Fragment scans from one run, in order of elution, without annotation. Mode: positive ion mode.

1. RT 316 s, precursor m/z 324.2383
146.0580[12], 159.0687[69], 160.0717[16], 170.0538[11], 172.0747[92], 180.0527[10], 182.1004[10], 183.0662[16], 184.0750[77], 185.0776[23], 186.0856[30], 187.0896[12], 196.0799[13], 198.0909[100], 199.1006[38], 200.1106[17], 224.1053[18], 225.1111[49]

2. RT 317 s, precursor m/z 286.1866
132.0421[10], 144.0821[13], 146.0629[14], 147.0713[15], 162.0706[10], 168.0813[9], 170.0871[9], 175.0644[87], 176.0697[13], 186.0548[100], 188.0702[65], 200.0645[21], 202.0915[19], 204.1340[11], 226.0867[9], 227.1998[8], 247.1364[9], 284.3241[15]

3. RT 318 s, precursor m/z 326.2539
83.0502[45], 116.0354[22], 137.0097[22], 146.0241[44], 159.0688[77], 160.0733[22], 172.0787[100], 173.0809[45], 184.0737[82], 185.0841[37], 186.0826[31], 198.0908[48], 199.1141[28], 214.1157[24], 235.0973[37], 280.0874[32], 310.3485[19], 324.2286[100]

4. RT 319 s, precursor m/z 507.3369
69.0685[7], 81.0756[7], 99.0735[8], 101.0522[12], 109.0979[14], 111.1177[8], 135.1181[15], 153.1256[100], 163.1432[10], 165.0866[8], 171.1400[27], 172.1380[11], 175.0521[8], 245.1317[8], 258.1438[7], 381.1801[16], 421.2446[7], 459.2039[10]

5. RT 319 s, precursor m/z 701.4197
83.0850[12], 155.1352[11], 163.0699[11], 169.0493[11], 172.1380[10], 211.1286[11], 225.1481[10], 302.1500[13], 315.1112[50], 357.1908[23], 362.2926[14], 409.2893[96], 410.2962[25], 503.2441[41], 504.2248[10], 531.2793[13], 555.3580[23], 701.4105[100]

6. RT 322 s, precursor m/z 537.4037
91.0038[41], 129.0561[46], 140.1234[51], 153.1174[61], 163.1595[41], 191.1688[54], 200.1825[34], 213.2120[46], 289.0983[39], 363.1911[32], 369.2290[39], 391.1379[71], 497.2878[100]

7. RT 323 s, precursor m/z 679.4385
85.0270[7], 111.0435[9], 121.1017[11], 129.0560[11], 135.1176[19], 136.1159[8], 147.0634[9], 153.1267[100], 163.1481[37], 171.1374[88], 172.1455[18], 181.1589[91], 182.1620[16], 199.1694[65], 200.1721[8], 239.0949[14], 257.0998[14], 293.1225[23]

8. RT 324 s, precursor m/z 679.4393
83.0821[9], 85.0309[12], 135.1173[13], 153.1263[93], 154.1342[16], 163.1468[37], 171.0632[9], 171.1388[53], 172.1416[13], 179.0723[9], 181.1579[100], 182.1633[9], 189.1478[14], 199.1707[99], 239.0891[25], 257.1039[9], 275.1115[16], 293.1199[18]

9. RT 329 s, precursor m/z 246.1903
159.0658[32], 189.1208[16], 214.1251[8], 216.1410[7], 230.1531[100], 231.1606[31]

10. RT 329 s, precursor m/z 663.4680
289.0007[11], 291.9229[6], 308.1068[11], 327.0632[13], 363.1881[10], 379.1668[8], 383.1346[20], 384.1391[13], 419.2325[14], 439.2033[21], 440.1869[7], 447.2628[9], 495.2619[100], 496.2762[23], 551.3245[30], 552.3354[20], 607.3997[18], 663.4632[15]

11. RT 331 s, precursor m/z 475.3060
149.0124[10], 176.0233[7], 234.1893[8], 244.1050[9], 251.0459[71], 252.0482[45], 269.0614[6], 307.0114[8], 307.1102[79], 308.1290[14], 309.2379[6], 336.2333[5], 363.1689[100], 364.1808[9], 419.2195[5], 473.3391[17]

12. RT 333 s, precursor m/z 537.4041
135.1137[5], 136.1232[7], 145.0168[7], 259.1585[9], 281.1657[6], 311.2697[5], 334.0042[6], 357.1785[8], 369.2008[9], 370.9453[7], 404.2039[7], 433.3262[7], 497.2751[30], 498.2841[8], 499.2843[8], 537.3967[100]

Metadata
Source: Pseudomonas aeruginosa
Instrument: microTOF LC
Preparation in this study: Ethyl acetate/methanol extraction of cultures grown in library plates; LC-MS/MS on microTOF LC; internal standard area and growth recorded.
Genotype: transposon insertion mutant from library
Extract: ethyl acetate/methanol
Strain: PA14
Data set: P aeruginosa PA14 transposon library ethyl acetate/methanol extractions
